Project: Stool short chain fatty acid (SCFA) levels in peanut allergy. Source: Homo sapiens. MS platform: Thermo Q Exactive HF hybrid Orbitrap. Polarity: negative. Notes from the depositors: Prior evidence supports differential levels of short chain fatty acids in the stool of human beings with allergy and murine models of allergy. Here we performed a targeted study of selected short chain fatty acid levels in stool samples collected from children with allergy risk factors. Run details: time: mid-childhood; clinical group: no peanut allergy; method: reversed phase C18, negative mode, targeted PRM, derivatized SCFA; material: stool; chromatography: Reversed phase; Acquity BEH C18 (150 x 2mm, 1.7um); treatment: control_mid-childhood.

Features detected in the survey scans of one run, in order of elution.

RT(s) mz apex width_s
414 153.0518 1.8e4 4
414 282.0950 1.4e4 2
414 306.9969 1.3e4 3
414 169.0912 1.3e4 4
414 233.0040 1.2e4 55
414 391.1098 1.2e4 4
414 269.0417 1.1e4 3
414 195.0034 1.1e4 6
414 286.9122 1.1e4 11
414 383.0164 9.5e3 3
414 332.9222 8.5e3 3
414 236.9990 2.5e4 4
414 275.0937 2.1e4 5
414 301.1202 2.1e4 4
414 461.1770 1.6e4 4
414 289.1202 1.5e4 4
414 191.0188 1.3e4 7
414 415.9854 1.2e4 3
414 388.0113 1.2e4 4
414 174.9140 1.2e4 8
414 192.9924 1.1e4 5
414 473.1128 1.0e4 4
414 196.9464 1.0e4 71
414 170.8700 1.0e4 3
414 302.8990 1.0e4 35
414 251.1490 8.2e3 4
414 196.8847 7.7e3 20
414 251.0146 2.4e4 4
414 283.0211 2.1e4 6
414 189.9205 1.9e4 3
414 154.0136 1.8e4 5
414 257.0253 1.5e4 88
414 162.9980 1.5e4 4
414 168.9908 1.1e4 4
414 336.9931 1.0e4 2
414 330.8993 9.0e3 67
415 224.9988 2.6e4 21
415 235.9916 2.5e4 4
415 308.9884 1.7e4 3
415 207.0083 1.5e4 6
415 281.0254 1.4e4 6
415 422.1845 1.4e4 2
415 272.9805 1.3e4 8
415 209.9206 1.3e4 6
415 198.9221 1.2e4 71
415 176.9513 1.0e4 53
415 249.0113 2.1e4 2
415 211.0915 1.8e4 4
415 228.9082 1.6e4 8
415 277.0967 1.6e4 5
415 201.9318 1.5e4 9
415 265.9508 1.3e4 2
415 299.0160 2.3e4 12
415 281.0054 1.3e4 5
415 283.9469 1.3e4 36
415 152.9959 1.1e4 21
415 221.9024 1.1e4 3
415 180.8120 1.0e4 10
415 155.0116 9.6e3 14
415 307.8749 8.5e3 66
415 442.8941 1.1e4 11
415 276.0602 1.0e4 3
416 219.0082 1.3e4 18
416 352.9952 1.2e4 3
416 248.9990 1.1e4 4
416 187.9412 1.0e4 18
416 184.9176 8.0e3 2
416 184.8946 6.5e3 3
416 477.0962 1.4e4 2
416 234.9340 1.3e4 11
416 352.8721 1.2e4 40
416 272.8989 1.2e4 50
416 170.9855 9.2e3 5
416 305.9713 8.8e3 2
416 186.8874 7.8e3 6
416 231.0084 7.6e3 23
416 273.0003 7.4e3 6
416 420.9829 1.5e4 2
416 218.9881 1.4e4 5
416 236.7586 1.2e4 4
416 307.9693 9.1e3 2
416 355.0202 6.9e3 3
416 395.0346 6.0e3 3
417 176.8165 2.6e4 9
417 235.8612 2.5e4 3
417 247.0498 1.7e4 3
417 166.9070 1.5e4 7
417 209.9208 1.2e4 2
417 308.9162 1.1e4 10
417 332.9377 1.1e4 3
417 195.0244 9.1e3 55
417 249.9637 8.0e3 6
417 322.0656 1.1e4 3
417 254.9169 1.1e4 1
417 308.9588 9.4e3 4
417 256.8462 8.5e3 13
417 327.8593 8.4e3 2
417 305.9178 7.1e3 32
417 186.9288 1.5e4 34
417 234.9115 1.2e4 5
417 291.8837 7.5e3 38
417 218.9630 6.8e3 17
417 290.9910 6.2e3 3
417 343.9061 9.1e3 66
417 154.9907 6.1e3 4
418 315.0737 2.1e4 2
418 171.9309 9.2e3 4
418 222.8989 7.7e3 5
418 235.9901 2.3e4 5
418 213.0497 1.1e4 2
418 158.8922 8.2e3 29
418 191.0185 8.2e3 7
418 372.9027 6.1e3 5
418 355.0036 6.5e3 3
418 307.8560 5.9e3 2
419 202.9968 6.4e3 3
419 213.0553 2.4e4 4
419 253.8606 2.1e4 58
419 217.8835 8.1e3 40
420 209.9207 1.5e4 2
420 221.0238 7.1e3 13
420 219.8450 1.2e4 60
420 307.8906 9.4e3 66
420 339.0086 6.0e3 11
421 209.9206 1.2e4 1
421 307.9164 6.5e3 29
421 420.8413 1.9e4 67
421 151.0391 7.4e3 53
421 206.8398 7.1e3 7
421 230.9884 6.5e3 2
421 170.9860 8.3e3 5
421 158.0813 6.9e3 4
421 355.0202 6.9e3 12
421 185.0812 6.6e3 33
422 170.8324 2.4e4 64
422 235.8610 2.3e4 3
422 187.8729 1.4e4 55
422 335.0999 1.1e4 3
422 174.9143 9.1e3 6
422 317.9451 8.1e3 38
422 442.1482 6.5e3 3
422 154.8975 6.3e3 6
422 337.8889 6.1e3 14
422 327.8593 6.0e3 11
422 281.0254 1.2e4 65
422 209.9205 1.2e4 2
422 262.8512 1.0e4 38
422 194.8551 5.9e3 3
423 186.9817 6.9e3 11
423 170.9850 6.7e3 17
423 191.0188 6.7e3 7
423 164.8966 1.3e4 34
423 255.8575 8.1e3 50
423 307.8561 5.9e3 7
423 203.8439 1.6e4 54
423 207.9841 9.5e3 13
423 177.8647 6.8e3 19
423 226.8974 6.4e3 6
424 251.8635 2.0e4 64
424 209.9206 1.4e4 3
424 369.0192 6.4e3 6
424 304.9173 1.1e4 17
424 252.9968 6.4e3 3
424 247.0034 6.2e3 4
425 174.9979 1.1e4 6
425 235.8612 2.3e4 3
425 207.8769 9.0e3 7
425 265.8865 8.6e3 45
425 277.0154 7.0e3 2
425 241.0386 2.0e4 3
425 174.9140 9.7e3 3
425 288.0440 6.6e3 2
425 173.9438 5.9e3 4
426 223.0280 1.6e4 3
426 214.0482 8.6e3 62
426 311.8749 6.1e3 12
426 209.9207 1.5e4 2
426 190.9929 6.3e3 3
426 168.8354 1.8e4 66
426 211.9178 6.2e3 10
426 235.9900 2.4e4 2
426 172.8294 1.3e4 65
427 207.0506 6.9e3 11
427 172.8312 6.7e3 6
427 251.8221 6.4e3 8
427 222.8989 6.4e3 11
427 196.9837 5.9e3 8
427 235.8612 2.3e4 3
427 362.1472 9.7e3 4
427 174.9138 9.6e3 3
427 153.0159 6.4e3 11
427 195.9240 6.1e3 6
428 215.8863 1.2e4 40
428 190.9929 5.9e3 3
428 269.8450 7.1e3 25
428 314.8740 6.7e3 35
428 209.9207 1.4e4 3
428 191.0191 6.8e3 3
429 213.8727 1.0e4 44
429 158.0813 7.1e3 12
